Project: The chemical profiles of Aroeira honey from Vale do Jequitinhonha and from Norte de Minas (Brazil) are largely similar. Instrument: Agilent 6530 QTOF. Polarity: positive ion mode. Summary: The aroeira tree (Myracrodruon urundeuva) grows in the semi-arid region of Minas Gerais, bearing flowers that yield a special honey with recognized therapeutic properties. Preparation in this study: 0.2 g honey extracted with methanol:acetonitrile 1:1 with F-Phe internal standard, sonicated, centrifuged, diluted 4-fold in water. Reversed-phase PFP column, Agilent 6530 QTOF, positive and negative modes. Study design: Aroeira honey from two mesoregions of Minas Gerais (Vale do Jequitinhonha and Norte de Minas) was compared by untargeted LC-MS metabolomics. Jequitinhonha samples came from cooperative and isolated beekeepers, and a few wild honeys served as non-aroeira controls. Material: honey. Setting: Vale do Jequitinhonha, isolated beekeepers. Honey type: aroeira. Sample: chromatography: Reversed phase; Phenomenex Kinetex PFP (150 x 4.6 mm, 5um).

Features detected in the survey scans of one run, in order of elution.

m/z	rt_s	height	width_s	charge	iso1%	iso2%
937.270	156	1.3e3	7	2	67	-
856.243	156	1.2e3	7	-	-	-
705.187	156	3.3e3	11	-	-	-
1190.371	156	3.0e3	7	-	-	-
1027.300	156	1.7e3	8	2	85	-
1271.396	156	1.6e3	7	2	114	-
729.158	156	1.5e3	5	-	-	-
1352.422	156	1.3e3	4	2	89	-
1182.881	156	1.1e3	5	-	-	-
596.175	157	1.2e3	5	-	-	-
1022.332	157	1.1e3	4	-	-	-
1353.936	157	1.1e3	3	-	-	-
775.216	157	1.5e3	7	-	-	-
786.717	157	1.4e3	4	-	-	-
1337.426	157	1.1e3	8	-	-	-
1101.353	158	2.2e3	8	-	-	-
602.231	158	2.1e3	2	-	-	-
270.098	158	1.6e3	6	-	-	-
1355.431	158	1.3e3	3	-	-	-
852.268	158	4.5e3	8	-	-	-
1288.390	158	3.1e3	4	2	89	-
184.068	158	2.4e3	5	-	-	-
644.237	158	2.0e3	4	-	-	-
156.077	158	1.8e3	7	-	-	-
1199.362	158	1.1e3	4	-	-	-
649.180	158	1.1e3	4	-	-	-
140.068	159	3.2e3	6	-	-	-
1272.406	159	2.0e3	6	2	110	-
692.206	159	1.6e3	9	-	-	-
783.223	159	1.6e3	6	-	-	-
1369.416	159	1.1e3	4	2	89	-
1117.333	159	4.6e3	6	2	79	-
110.071	159	4.5e3	7	-	-	-
1361.425	159	2.6e3	3	1	61	-
1101.855	159	1.9e3	8	2	94	-
1198.860	159	1.7e3	6	-	-	-
469.113	159	1.1e3	2	-	-	-
282.110	160	3.5e3	4	-	-	-
337.110	160	3.5e3	5	-	-	-
1190.872	160	3.1e3	8	2	84	-
1063.266	160	2.6e3	5	1	57	-
613.163	160	2.6e3	4	2	50	-
849.268	160	2.5e3	8	2	78	-
871.251	160	2.3e3	9	-	-	-
1361.930	160	2.0e3	6	-	-	-
901.211	160	2.0e3	8	-	-	-
383.080	160	3.1e3	9	-	-	-
288.109	160	2.6e3	4	-	-	-
172.098	160	2.6e3	3	-	-	-
1047.290	160	2.2e3	6	-	-	-
439.055	160	2.2e3	13	-	-	-
218.103	160	2.0e3	5	-	-	-
124.076	160	1.8e3	4	-	-	-
1442.955	160	1.2e3	4	-	-	-
387.041	160	1.1e3	4	-	-	-
439.141	161	4.5e3	3	-	-	-
305.085	161	4.0e3	3	-	-	-
378.176	161	3.6e3	4	-	-	-
111.053	161	3.5e3	6	-	-	-
264.144	161	2.7e3	5	-	-	-
280.096	161	2.4e3	7	-	-	-
205.082	161	2.2e3	6	-	-	-
369.030	161	2.0e3	18	-	-	-
290.158	161	2.0e3	6	-	-	-
687.718	161	1.9e3	10	2	56	-
622.169	161	1.9e3	7	2	56	-
549.095	161	1.8e3	10	-	-	-
380.155	161	1.8e3	3	-	-	-
305.134	161	1.8e3	4	-	-	-
114.056	161	1.8e3	6	-	-	-
513.120	161	1.8e3	2	-	-	-
508.162	161	1.4e3	8	-	-	-
187.072	161	1.4e3	4	-	-	-
298.104	161	1.4e3	7	-	-	-
146.113	161	1.3e3	8	-	-	-
540.229	161	1.3e3	5	-	-	-
166.051	161	1.3e3	3	-	-	-
597.690	161	1.2e3	2	-	-	-
288.142	161	1.1e3	4	-	-	-
614.684	161	3.3e3	6	-	-	-
396.187	161	3.1e3	4	-	-	-
382.137	161	2.8e3	6	-	-	-
188.092	161	2.4e3	3	-	-	-
517.163	161	2.4e3	5	-	-	-
246.135	161	2.4e3	5	-	-	-
525.656	161	2.0e3	8	2	91	-
379.178	161	1.9e3	11	-	-	-
287.124	161	1.8e3	5	-	-	-
101.008	161	1.7e3	24	-	-	-
761.228	161	1.7e3	3	-	-	-
313.051	161	1.6e3	10	-	-	-
1047.297	161	1.6e3	6	-	-	-
336.165	161	1.4e3	5	-	-	-
351.068	161	1.4e3	6	-	-	-
127.072	161	1.2e3	6	-	-	-
326.135	162	4.7e3	4	-	-	-
397.043	162	4.0e3	7	-	-	-
264.077	162	3.5e3	7	2	35	-
286.127	162	2.5e3	3	-	-	-
434.119	162	2.1e3	10	-	-	-
